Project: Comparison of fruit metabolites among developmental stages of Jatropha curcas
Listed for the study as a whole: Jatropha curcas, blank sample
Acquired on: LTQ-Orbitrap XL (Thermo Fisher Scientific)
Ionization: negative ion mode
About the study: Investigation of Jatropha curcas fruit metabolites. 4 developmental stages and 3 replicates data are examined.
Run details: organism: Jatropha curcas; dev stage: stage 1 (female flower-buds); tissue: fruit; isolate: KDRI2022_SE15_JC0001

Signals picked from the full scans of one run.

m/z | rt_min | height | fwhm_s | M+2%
343.088 | 6.41 | 1.2e6 | 10 | -
439.085 | 6.41 | 1.1e6 | 15 | -
579.177 | 6.41 | 8.5e5 | 15 | -
639.198 | 6.41 | 6.6e5 | 8 | -
535.151 | 6.41 | 4.9e5 | 10 | -
289.069 | 6.41 | 4.5e5 | 10 | -
801.251 | 6.41 | 4.3e5 | 8 | -
253.093 | 6.41 | 3.9e5 | 8 | -
565.161 | 6.41 | 3.3e5 | 10 | -
771.240 | 6.41 | 3.2e5 | 10 | -
886.304 | 6.41 | 2.4e5 | 7 | -
631.185 | 6.41 | 1.8e5 | 10 | -
473.061 | 6.41 | 1.6e5 | 7 | -
602.201 | 6.41 | 1.6e5 | 7 | -
799.235 | 6.41 | 1.4e5 | 10 | -
819.261 | 6.44 | 1.2e6 | 8 | 7
549.166 | 6.44 | 9.4e5 | 15 | -
521.171 | 6.44 | 8.3e5 | 12 | -
507.156 | 6.44 | 8.2e5 | 12 | -
439.076 | 6.44 | 7.1e5 | 17 | -
1201.395 | 6.44 | 5.2e5 | 8 | -
474.182 | 6.44 | 5.1e5 | 8 | -
641.214 | 6.44 | 3.4e5 | 8 | -
357.067 | 6.44 | 3.1e5 | 14 | -
981.313 | 6.44 | 1.4e5 | 8 | -
881.253 | 6.44 | 1.3e5 | 10 | -
563.145 | 6.47 | 8.1e5 | 10 | -
891.282 | 6.47 | 6.7e5 | 10 | -
1061.316 | 6.47 | 6.0e5 | 9 | 26
1293.418 | 6.47 | 3.5e5 | 9 | -
387.105 | 6.47 | 2.2e5 | 10 | -
404.104 | 6.47 | 2.2e5 | 12 | -
816.298 | 6.47 | 2.0e5 | 7 | -
1161.377 | 6.47 | 1.8e5 | 7 | -
551.146 | 6.47 | 1.6e5 | 14 | -
616.219 | 6.47 | 1.5e5 | 10 | -
903.266 | 6.47 | 1.5e5 | 7 | -
561.077 | 6.50 | 1.1e6 | 10 | 64
1071.344 | 6.50 | 1.0e6 | 9 | -
1025.340 | 6.50 | 9.4e5 | 9 | -
781.202 | 6.50 | 8.3e5 | 12 | 9
514.177 | 6.50 | 4.1e5 | 9 | -
1070.337 | 6.50 | 4.0e5 | 9 | -
903.193 | 6.50 | 4.0e5 | 10 | 65
1241.395 | 6.50 | 3.8e5 | 7 | -
1123.317 | 6.50 | 2.9e5 | 12 | 16
1412.954 | 6.50 | 2.6e5 | 7 | -
1367.456 | 6.50 | 2.5e5 | 7 | -
856.293 | 6.50 | 2.1e5 | 9 | -
699.219 | 6.50 | 1.9e5 | 10 | -
1032.333 | 6.53 | 5.6e5 | 10 | 21
189.040 | 6.53 | 2.6e5 | 10 | -
813.190 | 6.53 | 2.5e5 | 9 | -
499.152 | 6.53 | 2.5e5 | 7 | -
677.177 | 6.53 | 2.5e5 | 10 | -
471.075 | 6.53 | 2.3e5 | 9 | -
359.083 | 6.53 | 2.3e5 | 8 | -
531.156 | 6.53 | 2.2e5 | 10 | -
848.235 | 6.53 | 2.1e5 | 10 | -
667.193 | 6.53 | 1.9e5 | 10 | -
781.186 | 6.53 | 1.7e5 | 13 | -
491.125 | 6.53 | 1.7e5 | 10 | -
484.015 | 6.53 | 1.6e5 | 15 | -
371.083 | 6.53 | 1.4e5 | 8 | -
440.088 | 6.53 | 1.4e5 | 15 | -
327.093 | 6.56 | 7.5e5 | 8 | -
348.102 | 6.56 | 6.8e5 | 17 | -
313.041 | 6.56 | 5.3e5 | 7 | -
149.009 | 6.56 | 2.5e5 | 11 | -
157.037 | 6.56 | 2.5e5 | 8 | -
259.022 | 6.56 | 1.8e5 | 10 | -
1275.408 | 6.56 | 1.7e5 | 8 | -
506.621 | 6.56 | 1.5e5 | 10 | -
403.109 | 6.58 | 1.2e6 | 8 | -
875.287 | 6.58 | 9.7e5 | 8 | 8
768.137 | 6.58 | 9.4e5 | 8 | -
383.083 | 6.58 | 7.3e5 | 8 | -
701.234 | 6.58 | 5.5e5 | 8 | -
459.135 | 6.58 | 5.1e5 | 10 | -
313.114 | 6.58 | 5.0e5 | 8 | -
445.156 | 6.58 | 4.0e5 | 12 | -
505.140 | 6.58 | 2.8e5 | 8 | -
205.046 | 6.58 | 2.5e5 | 8 | -
349.090 | 6.58 | 2.4e5 | 8 | -
604.069 | 6.58 | 2.0e5 | 7 | -
913.266 | 6.58 | 1.7e5 | 16 | -
655.229 | 6.58 | 1.7e5 | 7 | -
545.219 | 6.58 | 1.5e5 | 6 | -
349.100 | 6.58 | 1.5e5 | 8 | -
381.103 | 6.58 | 1.5e5 | 7 | -
1013.246 | 6.61 | 1.0e6 | 14 | -
540.165 | 6.61 | 4.1e5 | 22 | -
847.293 | 6.61 | 4.1e5 | 6 | -
905.298 | 6.61 | 3.9e5 | 8 | -
503.161 | 6.61 | 3.0e5 | 14 | -
411.025 | 6.61 | 2.6e5 | 24 | -
581.192 | 6.61 | 2.5e5 | 8 | -
662.223 | 6.61 | 2.1e5 | 8 | -
429.124 | 6.61 | 1.8e5 | 14 | -
399.114 | 6.61 | 1.6e5 | 19 | -
419.140 | 6.61 | 1.5e5 | 11 | -
411.090 | 6.61 | 1.4e5 | 8 | -
412.145 | 6.64 | 1.1e6 | 9 | -
740.142 | 6.64 | 4.1e5 | 6 | -
783.240 | 6.64 | 3.2e5 | 8 | -
395.166 | 6.64 | 3.0e5 | 8 | -
763.191 | 6.64 | 2.5e5 | 9 | -
1037.340 | 6.64 | 2.4e5 | 8 | -
411.081 | 6.64 | 2.3e5 | 8 | -
383.095 | 6.64 | 1.7e5 | 10 | -
413.022 | 6.64 | 1.7e5 | 20 | -
618.085 | 6.64 | 1.7e5 | 9 | -
368.065 | 6.64 | 1.5e5 | 8 | -
383.132 | 6.66 | 6.3e5 | 7 | -
383.105 | 6.66 | 4.8e5 | 9 | -
191.049 | 6.66 | 3.2e5 | 9 | -
191.047 | 6.66 | 2.6e5 | 7 | -
383.091 | 6.66 | 2.6e5 | 10 | -
735.196 | 6.66 | 2.4e5 | 6 | -
989.283 | 6.66 | 2.4e5 | 7 | -
1017.277 | 6.66 | 2.3e5 | 14 | -
191.065 | 6.66 | 2.2e5 | 9 | -
383.147 | 6.66 | 1.8e5 | 10 | -
839.233 | 6.66 | 1.8e5 | 7 | -
191.067 | 6.66 | 1.7e5 | 10 | -
1021.383 | 6.66 | 1.6e5 | 11 | -
333.963 | 6.66 | 1.5e5 | 12 | -
421.075 | 6.69 | 1.1e6 | 9 | 7
525.112 | 6.69 | 8.9e5 | 7 | -
481.096 | 6.69 | 4.5e5 | 9 | -
289.023 | 6.69 | 3.7e5 | 12 | -
369.104 | 6.69 | 3.5e5 | 9 | 24
867.226 | 6.69 | 2.8e5 | 10 | 11
431.140 | 6.69 | 2.0e5 | 9 | -
174.041 | 6.69 | 1.4e5 | 19 | -
493.177 | 6.71 | 4.0e5 | 10 | -
717.175 | 6.71 | 2.0e5 | 6 | -
236.077 | 6.71 | 1.8e5 | 12 | -
428.141 | 6.71 | 1.6e5 | 10 | -
336.093 | 6.74 | 4.4e5 | 9 | -
642.225 | 6.74 | 3.9e5 | 9 | -
409.075 | 6.74 | 3.3e5 | 6 | -
163.025 | 6.74 | 2.7e5 | 11 | -
832.271 | 6.74 | 2.2e5 | 8 | -
558.122 | 6.74 | 2.1e5 | 8 | -
211.046 | 6.74 | 1.9e5 | 8 | -
227.033 | 6.74 | 1.7e5 | 19 | -
371.127 | 6.74 | 1.6e5 | 11 | -
191.045 | 6.74 | 1.4e5 | 10 | -
670.219 | 6.76 | 5.1e5 | 9 | -
285.082 | 6.76 | 2.3e5 | 11 | -
496.167 | 6.76 | 2.2e5 | 6 | -
658.219 | 6.76 | 2.2e5 | 8 | -
1150.294 | 6.76 | 2.0e5 | 11 | 23
807.267 | 6.76 | 1.6e5 | 6 | -
277.033 | 6.76 | 1.4e5 | 11 | -
426.080 | 6.76 | 1.4e5 | 8 | -
794.262 | 6.79 | 3.3e5 | 6 | -
418.099 | 6.79 | 2.8e5 | 8 | -
602.198 | 6.79 | 2.2e5 | 6 | -
360.123 | 6.79 | 2.1e5 | 8 | -
397.098 | 6.79 | 1.8e5 | 19 | -
211.082 | 6.79 | 1.6e5 | 13 | -
434.130 | 6.79 | 1.6e5 | 6 | -
677.213 | 6.79 | 1.4e5 | 11 | -
242.067 | 6.81 | 7.9e5 | 8 | -
949.256 | 6.81 | 5.9e5 | 8 | -
226.035 | 6.81 | 4.9e5 | 10 | -
465.151 | 6.81 | 3.4e5 | 8 | -
552.156 | 6.81 | 3.1e5 | 8 | -
1064.329 | 6.81 | 2.8e5 | 9 | 19
138.056 | 6.81 | 2.6e5 | 8 | -
826.251 | 6.81 | 2.1e5 | 5 | -
689.204 | 6.81 | 2.0e5 | 6 | -
394.135 | 6.81 | 1.8e5 | 9 | -
319.093 | 6.81 | 1.7e5 | 6 | -
179.059 | 6.81 | 1.6e5 | 9 | -
1086.304 | 6.81 | 1.5e5 | 5 | -
356.010 | 6.81 | 1.4e5 | 8 | -
797.255 | 6.81 | 1.4e5 | 14 | -
403.109 | 6.84 | 1.2e6 | 10 | -
329.072 | 6.84 | 1.1e6 | 11 | -
406.098 | 6.84 | 3.5e5 | 8 | -
360.093 | 6.84 | 3.2e5 | 8 | -
172.017 | 6.84 | 2.0e5 | 6 | -
310.056 | 6.84 | 2.0e5 | 6 | -
398.120 | 6.84 | 1.6e5 | 6 | -
1016.162 | 6.84 | 1.4e5 | 6 | -
860.268 | 6.84 | 1.4e5 | 8 | -
761.282 | 6.84 | 1.4e5 | 8 | -
129.019 | 6.87 | 9.9e5 | 22 | -
572.155 | 6.87 | 7.1e5 | 10 | -
723.219 | 6.87 | 5.9e5 | 10 | -
259.022 | 6.87 | 5.6e5 | 11 | -
112.988 | 6.87 | 5.1e5 | 10 | -
111.009 | 6.87 | 5.0e5 | 26 | -
202.072 | 6.87 | 4.3e5 | 8 | -
261.072 | 6.87 | 3.7e5 | 8 | -
879.115 | 6.87 | 3.4e5 | 8 | -
145.014 | 6.87 | 3.3e5 | 19 | -
